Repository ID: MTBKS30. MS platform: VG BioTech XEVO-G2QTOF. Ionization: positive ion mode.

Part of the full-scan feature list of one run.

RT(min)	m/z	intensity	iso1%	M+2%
0.30	182.964	2.2e2	-	-
0.30	149.930	1.9e2	-	-
0.30	111.019	1.3e2	-	-
0.30	145.930	2.5e2	-	-
0.30	139.964	2.3e2	-	-
0.30	190.961	1.2e2	-	-
0.30	153.127	1.1e2	-	-
0.31	107.949	2.0e2	-	-
0.31	118.946	1.4e2	-	-
0.36	107.953	1.8e2	-	-
0.37	147.928	1.5e2	-	-
0.37	208.948	1.6e2	-	-
0.38	156.965	1.7e2	-	-
0.38	145.932	1.8e2	-	-
0.38	102.015	1.6e2	-	-
0.38	169.976	1.2e2	-	-
0.39	140.994	1.2e2	-	-
0.40	142.961	2.2e2	-	-
0.40	145.953	1.8e2	-	-
0.40	182.965	1.7e2	-	-
0.40	146.935	1.3e2	-	-
0.41	199.986	1.4e2	-	-
0.41	187.965	1.3e2	-	-
0.41	182.957	1.4e2	-	-
0.42	158.000	2.0e2	-	-
0.42	161.968	1.2e2	-	-
0.43	223.066	1.3e2	-	-
0.43	171.989	1.6e2	-	-
0.44	186.980	1.4e2	-	-
0.44	113.967	1.7e2	-	-
0.45	140.997	1.8e2	-	-
0.45	169.978	1.4e2	-	-
0.46	159.966	3.7e2	-	-
0.46	154.966	1.4e2	-	-
0.47	145.932	3.1e2	-	-
0.47	130.006	1.9e2	-	-
0.47	156.966	2.1e2	-	-
0.47	131.930	1.2e2	-	-
0.50	171.993	2.2e2	-	-
0.51	142.960	2.2e2	-	-
